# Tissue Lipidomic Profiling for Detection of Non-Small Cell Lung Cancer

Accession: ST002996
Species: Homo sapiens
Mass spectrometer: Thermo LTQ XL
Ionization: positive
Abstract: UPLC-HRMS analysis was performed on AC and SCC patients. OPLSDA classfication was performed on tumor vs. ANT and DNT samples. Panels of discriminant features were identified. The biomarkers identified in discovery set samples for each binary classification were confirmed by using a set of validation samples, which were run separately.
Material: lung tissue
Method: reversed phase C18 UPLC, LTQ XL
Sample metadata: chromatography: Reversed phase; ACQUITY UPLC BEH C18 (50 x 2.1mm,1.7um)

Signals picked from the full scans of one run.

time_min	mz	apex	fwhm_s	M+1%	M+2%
10.24	787.8152	8.6e3	7	-	-
10.24	786.1376	8.3e3	13	-	-
10.24	1214.8977	7.8e3	7	-	-
10.24	786.2320	7.2e3	14	-	-
10.24	756.8088	7.0e3	8	-	-
10.24	808.4400	6.4e3	5	-	-
10.24	785.9099	6.3e3	7	-	-
10.24	819.2623	5.8e3	4	-	-
10.24	730.9834	5.4e3	11	-	-
10.24	789.5573	5.3e3	17	-	-
10.24	810.8358	5.2e3	10	-	-
10.24	710.5774	5.2e3	11	-	-
10.24	755.8676	4.1e3	5	-	-
10.26	190.4993	4.2e3	7	-	-
10.28	761.5473	3.5e4	14	42	-
10.28	759.6481	3.5e4	16	-	-
10.28	815.0369	3.1e4	14	-	-
10.28	733.6793	2.9e4	14	42	-
10.28	735.4818	2.8e4	16	42	-
10.28	813.9845	2.7e4	16	-	-
10.28	816.0915	2.7e4	16	-	-
10.28	845.4869	2.5e4	16	-	-
10.28	844.3749	2.2e4	16	-	-
10.28	846.6009	2.2e4	16	-	-
10.28	732.7801	1.9e4	17	-	-
10.28	736.3857	1.8e4	17	-	-
10.28	813.9264	1.3e4	17	-	-
10.28	175.4387	1.1e4	9	-	-
10.28	175.3337	1.1e4	9	-	-
10.28	844.2514	1.1e4	15	-	-
10.28	175.6492	1.1e4	11	-	-
10.28	175.5439	1.0e4	11	-	-
10.28	175.2288	9.7e3	9	-	-
10.28	175.7547	9.7e3	11	-	-
10.28	843.1418	9.1e3	15	-	-
10.28	175.8602	7.9e3	11	-	-
10.28	781.6505	7.3e3	9	-	-
10.28	780.6502	6.8e3	9	-	-
10.28	175.1240	6.7e3	9	-	-
10.28	175.9656	5.5e3	11	-	-
10.28	102.0815	4.8e3	11	-	-
10.28	176.1770	4.8e3	7	-	-
10.28	176.0711	4.7e3	9	-	-
10.28	121.0628	4.4e3	11	-	-
10.28	121.1835	4.3e3	11	-	-
10.28	1306.4900	4.3e3	11	-	-
10.28	177.1422	4.2e3	11	-	-
10.28	176.9290	4.0e3	11	-	-
10.30	786.6655	5.3e4	21	51	23
10.30	659.5480	7.6e3	20	-	-
10.30	102.1750	4.7e3	11	-	-
10.32	786.5413	6.1e4	5	54	-
10.32	786.6906	4.2e4	12	51	29
10.32	787.6818	3.3e4	7	37	-
10.32	782.6305	2.6e4	13	-	-
10.32	174.9153	2.1e4	6	-	-
10.32	786.3678	1.9e4	11	-	-
10.32	786.2531	1.8e4	5	-	-
10.32	787.5048	1.7e4	11	-	-
10.32	753.5676	1.6e4	5	-	-
10.32	787.4914	1.6e4	5	51	-
10.32	786.9640	1.5e4	6	96	-
10.32	785.9666	1.4e4	10	92	-
10.32	786.2889	1.4e4	5	137	-
10.32	786.3162	1.4e4	9	130	-
10.32	781.6358	1.4e4	10	-	-
10.32	792.6438	1.4e4	11	49	-
10.32	786.3333	1.4e4	10	-	-
10.32	786.8495	1.4e4	12	72	55
10.32	814.5598	1.2e4	11	-	-
10.32	197.2605	1.2e4	8	-	-
10.32	786.1551	1.1e4	5	-	-
10.32	787.0602	9.2e3	9	94	-
10.32	786.1295	8.2e3	11	78	-
10.32	786.0802	7.7e3	16	192	-
10.32	787.9255	7.4e3	13	-	-
10.32	785.9006	7.3e3	6	-	-
10.32	199.1187	7.1e3	9	-	-
10.32	787.9779	7.0e3	12	-	-
10.32	741.2868	6.0e3	6	-	-
10.32	197.0299	5.6e3	10	-	-
10.32	735.8343	5.6e3	6	-	-
10.34	737.6459	1.4e4	11	37	-
10.34	739.4629	1.4e4	11	37	-
10.34	840.6209	1.2e4	11	-	-
10.34	839.5183	1.1e4	11	-	-
10.34	841.7255	1.1e4	11	-	-
10.34	749.5243	1.0e4	11	-	-
10.34	740.3743	9.5e3	11	-	-
10.34	736.7396	9.4e3	11	-	-
10.34	828.6779	9.1e3	11	-	-
10.34	827.5992	8.2e3	10	-	-
10.34	838.4182	7.4e3	9	-	-
10.34	746.7449	7.2e3	10	-	-
10.34	842.8315	7.0e3	9	-	-
10.34	539.9723	5.9e3	7	-	-
10.34	541.1102	5.7e3	7	-	-
10.34	826.5217	5.7e3	7	-	-
10.34	830.8425	5.5e3	7	-	-
10.34	1250.7661	5.1e3	7	-	-
10.34	1248.7658	4.7e3	7	-	-
10.34	839.4064	4.6e3	6	-	-
10.34	1252.7712	4.4e3	7	-	-
10.34	837.3188	4.3e3	5	-	-
10.34	693.3567	4.2e3	6	-	-
10.34	691.7066	4.2e3	6	-	-
10.36	769.5325	2.8e4	12	46	-
10.36	767.6031	2.7e4	7	-	-
10.36	717.6771	2.4e4	8	42	-
10.36	719.4213	2.4e4	8	43	-
10.36	806.3365	2.4e4	7	28	-
10.36	865.9784	2.2e4	8	-	-
10.36	805.3008	2.2e4	7	44	-
10.36	807.3743	2.1e4	7	-	-
10.36	864.8257	2.0e4	8	-	-
10.36	867.1336	1.9e4	8	-	-
10.36	770.5001	1.9e4	11	46	-
10.36	766.6411	1.9e4	7	45	-
10.36	716.8073	1.8e4	8	41	-
10.36	720.2957	1.8e4	8	42	-
10.36	804.2670	1.6e4	7	72	-
10.36	808.4141	1.5e4	7	-	-
10.36	863.6753	1.4e4	8	-	-
10.36	868.2905	1.4e4	8	-	-
10.36	747.6698	1.1e4	11	-	-
10.36	771.4697	1.0e4	7	-	-
10.36	765.6804	1.0e4	7	-	-
10.36	804.2277	1.0e4	8	-	-
10.36	721.1716	9.5e3	8	-	-
10.36	715.9388	9.5e3	8	-	-
10.36	864.6548	9.2e3	10	-	-
10.36	863.5048	8.4e3	10	-	-
10.36	829.7592	8.3e3	10	-	-
10.36	865.8073	8.3e3	8	-	-
10.36	803.2349	8.1e3	7	-	-
10.36	809.4558	7.7e3	7	-	-
10.36	750.4544	7.4e3	10	-	-
10.36	862.5269	7.3e3	8	-	-
10.36	803.1957	7.2e3	8	-	-
10.36	869.4503	7.2e3	8	-	-
10.38	786.4712	3.3e4	10	-	-
10.38	786.7415	3.2e4	12	-	-
10.38	788.6377	2.7e4	18	-	-
10.38	786.7110	2.3e4	21	67	-
10.38	787.6646	2.2e4	7	-	-
10.38	196.6544	2.2e4	13	25	-
10.38	786.4296	1.8e4	17	61	-
10.38	786.3436	1.6e4	9	-	-
10.38	283.7564	1.3e4	10	-	-
10.38	786.8662	1.3e4	9	65	-
10.38	786.3255	1.3e4	6	-	-
10.38	786.8792	1.2e4	8	75	-
10.38	764.5644	1.1e4	7	-	-
10.38	786.1959	1.0e4	6	-	-
10.38	688.5317	9.6e3	11	-	-
10.38	196.9045	9.5e3	11	-	-
10.38	787.8622	9.3e3	5	-	-
10.38	786.9447	9.1e3	8	-	-
10.38	808.5987	9.0e3	9	65	-
10.38	787.0311	7.7e3	8	76	-
10.38	786.3057	7.6e3	10	-	-
10.38	788.9283	7.4e3	16	-	-
10.38	786.1801	7.2e3	21	-	-
10.38	1478.1249	7.1e3	8	-	-
10.38	786.1101	7.0e3	15	78	-
10.38	786.0964	6.6e3	12	-	-
10.38	786.8950	6.3e3	8	-	-
10.38	786.0629	5.7e3	10	-	-
10.38	788.7565	5.0e3	15	-	-
10.38	542.5448	4.8e3	10	-	-
10.38	242.1770	4.4e3	15	-	-
10.40	788.6562	9.8e3	7	59	-
10.40	735.7560	8.6e3	8	-	-
10.40	734.8527	8.6e3	7	-	-
10.40	785.5768	7.2e3	8	73	-
10.40	751.1714	6.4e3	10	-	-
10.40	752.1049	6.2e3	10	-	-
10.40	750.2043	5.9e3	10	-	-
10.40	751.1362	5.8e3	10	-	-
10.40	685.0235	4.5e3	8	-	-
10.40	683.4027	4.5e3	8	-	-
10.40	915.0995	4.0e3	8	-	-
10.42	768.5294	3.1e4	15	-	-
10.42	824.6179	2.2e4	7	-	-
10.42	718.5154	1.6e4	7	-	-
10.42	787.5437	1.1e4	7	81	-
10.42	814.6413	9.5e3	20	-	-
10.42	789.5913	8.4e3	11	-	-
10.42	786.9915	8.2e3	13	-	-
10.42	787.7901	7.9e3	20	55	-
10.42	785.6502	6.7e3	6	86	-
10.42	784.6584	5.5e3	6	-	-
10.42	689.2006	5.4e3	8	-	-
10.42	784.6419	4.6e3	10	-	-
10.46	839.6360	2.5e4	11	-	-
10.46	794.5904	1.6e4	8	57	51
10.46	796.6418	1.4e4	6	-	-
10.46	769.6056	1.2e4	15	-	-
10.46	192.1434	8.0e3	16	-	-
10.46	194.3793	7.7e3	11	-	-
10.46	824.6343	6.2e3	9	-	-
10.46	578.4950	5.2e3	6	-	-
10.46	782.5742	4.8e3	25	-	-
10.46	721.5659	4.2e3	7	-	-
10.48	728.6103	1.6e4	16	47	-
10.50	821.6281	1.4e4	20	-	-
10.50	170.7943	1.4e4	8	-	-
10.50	170.6829	1.2e4	9	-	-
10.50	768.6441	1.2e4	14	44	-
10.50	783.6421	1.0e4	18	-	-
10.50	768.6197	9.5e3	16	54	-
10.50	768.4756	8.7e3	8	37	-
10.50	768.6535	7.1e3	13	49	-
10.50	1437.0999	5.8e3	9	-	-
10.50	768.4433	5.7e3	10	-	-
10.50	768.6773	5.3e3	16	55	-
10.50	769.6219	5.0e3	14	-	-
10.50	768.6876	4.9e3	15	60	-
10.50	769.4791	4.5e3	9	-	-
10.50	768.7130	4.3e3	11	-	-
10.50	840.6524	4.1e3	6	-	-
10.50	718.6153	4.1e3	7	-	-
10.54	786.5869	1.5e4	8	-	-
10.54	579.5390	6.0e3	14	42	-
10.54	718.5843	5.0e3	11	-	-
10.57	820.6279	2.7e4	17	-	-
10.57	688.2083	2.3e4	12	14	-
10.57	798.6517	6.7e3	20	-	-
10.57	821.6428	6.0e3	22	-	-
10.57	744.5903	4.9e3	11	-	-
10.57	769.4977	4.5e3	14	-	-
10.59	774.6251	7.0e3	10	-	-
10.59	1462.1136	6.1e3	12	84	46
10.61	796.5973	4.5e3	23	-	-
10.63	1489.1270	6.5e3	17	39	-
10.66	810.6780	6.8e3	15	-	-
10.66	794.5960	5.8e3	12	-	-
10.66	775.6287	5.5e3	16	-	-
10.68	718.6003	3.6e4	4	11	-
10.68	718.5398	1.7e4	4	-	-
10.68	786.5662	6.0e3	11	46	-
10.68	244.1937	5.8e3	20	-	-
10.70	865.5862	6.6e3	12	47	-
10.70	776.6231	5.0e3	11	32	-
10.70	328.2880	4.4e3	19	-	-
10.70	865.6038	4.2e3	11	-	-
10.72	385.3551	4.2e4	16	-	-
10.72	883.6163	1.5e4	9	27	-
10.72	758.5775	1.1e4	15	-	-
10.72	733.6018	4.0e3	12	64	-
10.77	718.4892	6.4e3	14	-	-
10.77	795.6326	5.8e3	7	-	-
10.77	745.6200	5.7e3	15	-	-
10.77	584.5650	4.5e3	12	34	-
10.79	718.6129	3.0e4	19	31	13
10.79	719.6148	1.4e4	20	27	29
10.79	718.5265	1.1e4	18	48	-
10.79	740.5637	7.2e3	12	40	-
10.79	718.6726	6.7e3	16	46	-
10.79	718.4691	4.3e3	18	48	-
10.81	540.5414	6.3e4	14	-	-
10.81	179.6484	4.7e3	20	-	-
10.84	771.5808	1.6e4	16	25	-
10.84	1436.1697	6.7e3	12	103	37
10.84	1494.1546	5.4e3	11	92	61
10.86	721.5927	3.9e4	15	4	-
10.88	1470.1557	9.7e3	11	98	45
10.88	718.5030	7.1e3	12	28	-
10.88	718.6658	6.4e3	16	-	-
10.88	718.6883	4.8e3	14	-	-
10.88	718.4785	4.7e3	16	45	-
10.88	718.6994	4.3e3	19	-	-
10.88	718.7188	4.0e3	15	43	-
10.90	718.6459	1.1e4	18	26	11
10.90	718.6586	6.8e3	20	43	-
10.90	812.5273	5.3e3	19	-	-
10.90	734.5978	4.9e3	15	-	-
10.90	761.6125	4.8e3	11	-	-
10.90	719.6472	4.7e3	16	-	-
10.93	812.6974	9.0e3	18	59	-
10.93	813.6788	5.4e3	16	-	-
10.93	714.5609	4.7e3	14	-	-
10.93	746.5861	4.6e3	5	-	-
10.95	744.5541	6.0e4	7	-	-
10.95	812.5614	8.8e3	15	38	-
10.95	812.5376	5.8e3	20	66	-
10.95	812.5188	5.1e3	22	-	-
10.97	631.5733	1.7e4	11	32	-
10.97	744.5246	1.2e4	5	-	-
10.97	1496.1344	8.9e3	11	95	37
10.97	203.1594	4.5e3	22	-	-
10.97	752.6098	4.1e3	18	-	-
10.99	744.6543	6.0e3	12	28	-
10.99	779.6009	5.0e3	14	-	-
10.99	744.5117	5.0e3	14	31	-
11.02	686.5806	2.0e4	18	29	7
11.02	745.5461	9.4e3	11	-	-
11.02	835.6750	9.1e3	18	43	-
11.02	754.5911	6.2e3	8	-	-
11.02	788.6298	4.9e3	18	26	-
11.04	812.5918	2.0e4	18	51	17
11.04	812.6887	1.1e4	18	-	-
11.04	812.5789	1.0e4	8	-	-
11.06	812.6797	9.4e3	15	-	-
11.06	718.5489	7.9e3	5	-	-
11.06	1488.1307	7.4e3	12	95	40
11.08	815.6494	6.5e3	27	-	-
11.08	776.5856	4.1e3	11	-	-
11.11	797.6779	5.2e3	7	-	-
11.11	812.7363	4.6e3	22	45	-
11.13	770.6164	5.0e4	15	-	-
11.13	748.5739	6.0e3	15	-	-
11.13	864.6695	4.3e3	5	-	-
11.15	794.6304	7.1e3	5	-	-
11.15	786.6804	4.7e3	7	34	-
11.15	846.6411	4.2e3	15	54	-
11.15	750.6189	4.1e3	38	-	-
11.17	790.5989	1.6e4	11	60	-
11.17	798.6800	4.8e3	20	-	-
11.17	753.5885	4.5e3	9	-	-
11.20	639.5021	6.7e3	12	36	-
11.22	522.6023	1.4e4	9	27	-
11.22	865.6735	6.1e3	18	-	-
11.24	721.6419	5.6e3	18	-	-
11.24	793.5921	5.0e3	23	-	-
11.26	864.6571	2.3e4	15	39	10
11.26	790.5421	1.4e4	38	50	14
11.26	720.6603	1.0e4	12	44	-
11.26	720.5391	6.4e3	22	-	-
11.26	790.6398	5.9e3	30	36	-
11.26	748.6497	4.7e3	16	-	-
11.29	747.5970	1.2e4	12	-	-
11.29	721.5828	9.5e3	16	-	-
11.29	770.6304	5.6e3	31	-	-
11.29	746.5247	5.6e3	22	40	-
11.29	720.5628	5.3e3	11	-	-
11.29	720.5160	5.2e3	16	50	-
11.29	605.5062	4.9e3	24	-	-
11.29	746.7174	4.0e3	9	-	-
11.33	790.5332	9.0e3	28	-	-
11.33	797.6752	6.5e3	7	-	-
11.33	1466.2181	5.6e3	12	89	43
11.33	790.5156	5.2e3	32	49	-
11.33	772.6462	4.4e3	7	-	-
11.33	186.6565	4.4e3	27	-	-
11.33	1492.2341	4.1e3	14	81	35
11.35	790.6048	1.1e4	42	47	-
11.35	790.5062	5.1e3	36	50	-
11.35	721.5495	4.4e3	16	68	-
11.38	720.6517	8.7e3	18	44	-
11.38	720.5469	8.0e3	20	58	-
11.38	754.5992	6.0e3	7	-	-
11.38	747.6729	5.1e3	15	67	-
11.40	746.5914	2.2e4	24	48	-
11.40	720.5812	2.2e4	16	-	-
11.40	823.6604	1.0e4	24	-	-
11.40	746.5511	6.8e3	26	65	-
11.40	720.6629	6.3e3	15	26	-
11.40	749.6388	4.7e3	28	-	-
11.40	778.5969	4.5e3	15	-	-
11.42	747.6537	8.2e3	19	-	-
11.42	771.6369	6.1e3	42	-	-
11.42	746.6901	5.6e3	20	-	-
11.42	746.7087	5.0e3	15	40	-
11.42	720.6887	4.2e3	8	-	-
11.44	748.6014	1.3e4	7	-	-
11.44	755.6023	5.3e3	16	28	-
11.47	814.6448	5.0e3	15	-	-
11.49	755.5867	5.1e4	14	15	-
11.49	524.5450	1.8e4	11	23	-
11.49	720.5728	1.2e4	14	-	-
11.49	838.6518	5.7e3	7	-	-
11.49	817.5999	4.4e3	47	-	-
11.51	816.5820	2.5e4	46	-	-
11.51	780.5985	1.7e4	14	34	-
11.51	746.6539	1.3e4	12	-	-
11.51	790.6110	8.1e3	16	-	-
11.53	596.6035	2.2e4	12	31	-
11.53	800.6403	7.3e3	15	-	-
11.56	890.6672	7.4e3	16	53	20
11.56	842.6115	7.2e3	20	59	22
11.58	816.5967	8.6e3	20	-	-
11.58	774.6520	5.4e3	24	48	-
11.58	890.6880	5.0e3	16	47	-
11.58	796.6745	5.0e3	12	-	-
11.58	791.5410	5.0e3	20	-	-
11.58	877.5530	4.8e3	15	52	-
11.58	167.0147	4.1e3	24	-	-
11.60	584.5311	2.8e4	18	21	4
11.60	842.5956	1.1e4	22	52	-
11.60	141.1147	8.9e3	19	-	-
11.60	817.5829	8.6e3	24	29	-
11.60	228.1985	5.5e3	22	-	-
11.60	747.6623	4.0e3	28	25	-
11.62	760.5945	5.7e4	19	-	-
11.62	811.6768	4.2e4	12	34	10
11.62	746.5935	1.1e4	9	43	-
11.62	801.6440	5.9e3	14	-	-
11.62	339.3483	5.6e3	19	-	-
11.62	804.5797	5.2e3	18	50	-
